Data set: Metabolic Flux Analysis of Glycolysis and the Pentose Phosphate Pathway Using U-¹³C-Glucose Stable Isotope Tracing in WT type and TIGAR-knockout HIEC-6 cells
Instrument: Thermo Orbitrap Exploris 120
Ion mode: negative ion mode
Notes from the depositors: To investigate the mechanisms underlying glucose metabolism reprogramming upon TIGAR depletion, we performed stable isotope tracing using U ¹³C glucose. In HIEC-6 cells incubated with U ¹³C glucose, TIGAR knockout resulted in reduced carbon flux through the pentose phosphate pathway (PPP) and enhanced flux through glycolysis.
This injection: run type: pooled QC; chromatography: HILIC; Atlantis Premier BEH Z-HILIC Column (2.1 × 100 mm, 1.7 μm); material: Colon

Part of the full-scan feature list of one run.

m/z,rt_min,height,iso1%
287.981,5.47,5.8e4,-
213.926,5.47,3.6e4,-
210.038,5.47,2.4e4,-
271.998,5.48,6.6e4,-
238.836,5.48,6.2e4,-
316.979,5.48,4.4e4,-
212.927,5.48,2.5e4,-
323.146,5.49,2.1e5,16
237.973,5.49,3.3e4,-
211.929,5.49,1.1e5,-
317.977,5.49,7.1e4,-
160.062,5.49,6.7e4,-
398.982,5.49,3.2e4,-
182.043,5.49,2.7e4,-
156.030,5.50,1.9e5,-
273.966,5.50,1.4e5,17
161.022,5.50,1.1e5,-
194.917,5.50,9.6e4,-
278.026,5.50,7.8e4,13
210.931,5.50,4.7e4,-
196.023,5.50,4.4e4,-
211.919,5.50,3.9e4,-
250.976,5.50,3.6e4,-
227.074,5.50,3.2e4,-
312.961,5.50,2.6e4,-
360.029,5.50,2.3e4,-
327.033,5.52,8.3e4,-
391.094,5.52,4.5e4,-
181.014,5.52,2.9e4,-
273.883,5.52,1.7e5,-
221.004,5.52,7.6e4,-
233.958,5.52,4.4e4,-
303.007,5.52,3.3e4,-
232.960,5.52,2.8e4,-
274.991,5.52,2.7e4,-
198.934,5.53,1.2e5,-
175.962,5.53,7.5e4,-
154.944,5.53,7.2e4,-
217.944,5.53,6.8e4,18
214.950,5.53,3.9e4,-
343.091,5.54,8.2e4,-
317.008,5.55,7.6e4,-
161.914,5.55,5.7e4,12
258.038,5.55,4.7e4,-
340.926,5.55,3.3e4,-
315.894,5.55,3.0e4,-
183.971,5.55,2.8e4,-
317.890,5.55,2.6e4,-
163.840,5.55,2.5e4,-
165.837,5.55,2.4e4,-
388.893,5.55,2.4e4,-
166.984,5.56,5.9e4,-
266.089,5.56,5.7e4,-
247.093,5.56,4.1e4,-
246.937,5.56,3.0e4,-
320.008,5.56,2.8e4,-
160.936,5.56,2.3e4,-
286.926,5.56,2.0e5,-
259.022,5.56,1.8e5,7
193.900,5.56,1.7e5,-
328.883,5.56,1.3e5,-
160.038,5.56,1.3e5,-
161.022,5.56,1.3e5,-
170.939,5.56,1.1e5,-
198.894,5.56,1.1e5,-
303.035,5.56,1.1e5,32
176.890,5.56,1.0e5,-
190.905,5.56,1.0e5,-
162.889,5.56,1.0e5,-
248.957,5.56,9.0e4,-
303.083,5.56,7.8e4,-
344.898,5.56,7.6e4,-
182.898,5.56,7.5e4,-
282.038,5.56,7.2e4,-
200.851,5.56,7.2e4,-
191.020,5.56,7.1e4,-
330.992,5.56,6.9e4,29
302.052,5.56,6.4e4,-
274.872,5.56,6.1e4,-
323.028,5.56,6.1e4,-
328.937,5.56,5.5e4,-
310.872,5.56,5.4e4,-
246.968,5.56,5.2e4,-
215.859,5.56,5.2e4,-
316.779,5.56,5.0e4,-
233.895,5.56,4.2e4,-
364.904,5.56,4.2e4,-
257.869,5.56,4.1e4,-
165.905,5.56,3.9e4,-
288.979,5.56,3.8e4,-
157.039,5.56,3.3e4,-
234.911,5.56,3.2e4,-
217.066,5.56,3.1e4,-
296.829,5.56,2.9e4,-
240.052,5.56,2.9e4,-
227.074,5.56,2.7e4,-
163.026,5.56,2.3e4,-
174.947,5.57,1.3e5,-
228.958,5.57,1.2e5,-
399.974,5.57,7.7e4,-
200.949,5.57,5.4e4,-
324.945,5.57,4.9e4,-
285.966,5.57,3.5e4,-
253.050,5.57,2.3e4,-
186.041,5.58,9.0e4,-
324.915,5.58,3.7e4,-
224.910,5.58,2.6e4,-
288.950,5.58,2.5e4,-
200.955,5.59,1.3e5,-
284.920,5.59,8.0e4,18
350.860,5.59,6.9e4,25
242.873,5.59,3.6e4,-
307.911,5.59,3.5e4,-
273.883,5.59,2.3e5,-
282.958,5.59,1.2e5,-
177.895,5.59,1.2e5,-
160.038,5.59,1.2e5,-
161.022,5.59,1.0e5,-
274.880,5.59,9.1e4,-
314.930,5.59,8.3e4,-
270.889,5.59,5.8e4,-
159.043,5.59,3.6e4,-
364.961,5.59,3.4e4,-
197.910,5.60,3.6e4,-
330.024,5.60,2.6e4,-
274.104,5.61,1.3e5,12
192.981,5.61,5.5e4,-
229.930,5.61,4.7e4,-
296.086,5.61,4.6e4,-
313.044,5.61,4.3e4,-
256.094,5.61,2.5e4,-
246.981,5.61,2.4e4,-
190.986,5.62,1.4e5,-
211.929,5.62,1.1e5,-
370.923,5.62,4.1e4,-
213.926,5.62,3.8e4,-
167.939,5.62,2.6e4,-
156.030,5.62,2.5e4,-
212.927,5.62,2.5e4,-
238.969,5.63,1.1e5,-
271.940,5.63,4.6e4,-
210.931,5.63,4.0e4,-
174.955,5.63,3.4e4,-
320.839,5.63,3.1e4,31
242.965,5.63,2.7e4,-
194.894,5.63,1.0e5,-
238.836,5.63,4.3e4,-
316.979,5.63,4.3e4,-
369.925,5.63,2.8e4,-
232.869,5.63,2.4e4,-
243.099,5.64,6.3e4,-
229.083,5.64,3.3e4,-
201.017,5.65,7.3e4,-
261.038,5.65,2.4e4,-
393.108,5.66,5.3e4,-
250.866,5.66,2.0e5,-
264.952,5.66,1.5e5,-
251.864,5.66,1.2e5,-
252.861,5.66,9.0e4,-
199.899,5.66,8.8e4,-
184.985,5.66,7.5e4,-
169.918,5.66,6.6e4,-
240.051,5.66,4.2e4,-
258.926,5.66,4.0e4,-
320.826,5.66,3.0e4,-
331.830,5.67,1.9e5,-
397.889,5.67,1.5e5,-
300.909,5.67,1.3e5,-
278.884,5.67,9.5e4,-
218.933,5.67,7.3e4,-
313.820,5.67,6.0e4,-
332.828,5.67,5.8e4,-
293.875,5.67,5.5e4,-
311.885,5.67,5.4e4,-
178.960,5.67,5.3e4,-
294.927,5.67,3.2e4,-
160.038,5.68,2.2e5,-
350.838,5.68,1.1e5,-
330.879,5.68,7.8e4,-
214.892,5.68,7.5e4,-
182.997,5.68,7.3e4,-
336.876,5.68,6.6e4,-
160.026,5.68,6.4e4,-
227.074,5.68,5.6e4,-
317.923,5.68,5.3e4,-
171.030,5.68,4.6e4,-
163.026,5.68,4.3e4,-
318.920,5.68,1.4e5,-
274.866,5.68,5.1e4,-
231.069,5.68,4.5e4,-
317.868,5.68,4.4e4,-
322.826,5.68,4.3e4,-
202.074,5.68,3.5e4,-
312.859,5.68,3.3e4,-
330.832,5.69,1.4e5,-
157.039,5.69,7.7e4,-
201.936,5.69,6.4e4,-
163.037,5.69,4.8e4,-
259.850,5.69,4.1e4,-
202.932,5.70,2.3e5,-
